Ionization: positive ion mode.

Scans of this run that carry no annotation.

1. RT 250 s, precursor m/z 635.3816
strong (>30%): 635.3739 633.3574
medium (5-30%): 632.3201 335.1811 89.0593 632.3557 307.1521 393.2229 133.0871 221.1448

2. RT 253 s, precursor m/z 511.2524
strong (>30%): 511.2518
medium (5-30%): 509.2757 509.3084 81.0707 508.3003 159.1145 267.1575 181.0882 459.2705 95.0452

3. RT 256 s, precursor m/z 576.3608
strong (>30%): 573.3683 574.3021 573.3109 177.1111 539.3614 519.2921 463.2607 557.3121 561.3680 221.1438

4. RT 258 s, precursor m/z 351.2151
strong (>30%): 351.2140
medium (5-30%): 349.1993 349.1631
weak (<5%): 151.0752 313.6725 209.1269 335.1905 235.1344 109.0626 314.1505

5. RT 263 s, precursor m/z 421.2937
strong (>30%): 419.2383 421.2912
medium (5-30%): 233.1205 185.0848 321.1645 123.0420 161.1297 403.2874 121.0982 139.0722

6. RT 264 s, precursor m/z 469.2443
strong (>30%): 469.2387
medium (5-30%): 467.2267 467.2509 227.1238 467.2934 265.1439 85.0667 155.0999 121.0658 418.2838

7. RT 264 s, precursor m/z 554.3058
strong (>30%): 551.3195 184.0741 552.3502 551.3890
medium (5-30%): 139.0755 551.2593 519.3342 293.1725 143.1046 177.1119

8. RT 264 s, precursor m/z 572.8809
strong (>30%): 553.3336 125.0923 221.1371 223.1355 143.1068 93.0709 189.1163 209.1574 554.3340 131.0864

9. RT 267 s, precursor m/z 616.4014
strong (>30%): 540.0042 475.9922 477.9858 331.9536 393.9689 558.0152 614.3340 133.0865 227.1294 415.2361

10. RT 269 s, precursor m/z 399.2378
strong (>30%): 399.2410 211.1352 227.1281 209.1206
medium (5-30%): 379.2510 155.1063 125.0957 193.1229 291.1888 109.0991

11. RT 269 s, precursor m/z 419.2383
strong (>30%): 419.2388
medium (5-30%): 399.2368 227.1267 417.2552 245.1337 233.1168 229.1411 403.2697 400.2537 149.0939

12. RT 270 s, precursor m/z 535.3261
strong (>30%): 535.3230 533.3125
medium (5-30%): 419.2488 335.1930 517.3057 533.2343 361.2288 155.0846 421.2513 133.0841

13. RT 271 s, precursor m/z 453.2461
strong (>30%): 453.2485 451.2612
medium (5-30%): 265.1393 277.1786 282.1460 149.0957 291.1940 225.1072 351.2040 113.0579

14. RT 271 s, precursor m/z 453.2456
strong (>30%): 453.2495 451.2671
medium (5-30%): 285.0165 209.1117 183.0972 433.2599 282.1004 189.1097 109.1034 381.2441

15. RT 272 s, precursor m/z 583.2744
strong (>30%): 583.2692 581.3242 580.3448
medium (5-30%): 133.0844 89.0608 567.3262 568.3424 227.1313 580.6762 579.3381

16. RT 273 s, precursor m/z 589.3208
strong (>30%): 133.0842 227.1306 589.3295 89.0590 587.2826 586.0417 587.3483 171.1011 387.2375 99.0820

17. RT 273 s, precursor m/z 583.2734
strong (>30%): 583.2771 581.3547 580.3603
medium (5-30%): 133.0843 123.0408 579.8676 127.1148 163.1113 464.2673 379.2028

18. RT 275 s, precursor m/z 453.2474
strong (>30%): 453.2475 451.2632
weak (<5%): 209.1168 227.1293 417.2807 121.0988 127.0747 163.1184 155.1147 315.2056

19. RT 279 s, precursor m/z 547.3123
strong (>30%): 545.3462 545.2757 245.1380 171.1009 227.1261 529.2942 387.2368 531.3019
medium (5-30%): 359.2092 177.1153

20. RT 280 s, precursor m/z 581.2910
strong (>30%): 579.3492
medium (5-30%): 581.2898 578.3403 89.0583 437.2511 363.2161 421.2545 578.4093 127.0742 435.2337

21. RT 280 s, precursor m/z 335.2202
strong (>30%): 335.2223
medium (5-30%): 333.2004 333.1684 83.0841 133.1039 333.1326
weak (<5%): 301.1313 167.0671 214.1566 89.0679

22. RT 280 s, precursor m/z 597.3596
strong (>30%): 595.3407 594.3345 227.1321
medium (5-30%): 235.1485 133.0864 409.2552 87.0470 595.2681 261.1503 279.1160

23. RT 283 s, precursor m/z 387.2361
strong (>30%): 387.2329
medium (5-30%): 149.0986 385.1964 385.3206 227.0629 306.2485 221.1896 241.1939 178.0889 221.1590

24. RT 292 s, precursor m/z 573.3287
strong (>30%): 555.3367 573.3266 177.1126 571.3110 570.3292 227.1304 413.2177 133.0872 435.2345 570.2800

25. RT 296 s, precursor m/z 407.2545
strong (>30%): 407.2523 389.2409
medium (5-30%): 121.0376 405.2590 405.2192 139.0507 134.0600 85.0917 95.0838 213.0413

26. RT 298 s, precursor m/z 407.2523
strong (>30%): 407.2557 389.2375 405.2235
medium (5-30%): 121.0398 405.2594 89.0610 390.2394 177.1107 155.1002 207.1000

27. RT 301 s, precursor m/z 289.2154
strong (>30%): 289.2182
medium (5-30%): 107.0474 215.1447 271.2158 135.0828 209.8958 159.0735 159.1179 173.0937 229.1568

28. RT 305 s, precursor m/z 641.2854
strong (>30%): 641.2856 453.1844
medium (5-30%): 227.1284 639.3327 245.0735 227.0591 115.0743 471.1866 638.3873 638.3547

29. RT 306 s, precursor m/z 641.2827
strong (>30%): 641.2845 639.3401 133.0840 228.1410
medium (5-30%): 89.0622 453.1808 625.3261 638.3567 469.2403 161.0961

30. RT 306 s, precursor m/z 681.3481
strong (>30%): 681.3444 679.4552
medium (5-30%): 133.0849 679.3356 678.4246 177.1144 89.0581 227.1254 99.0811 678.3502
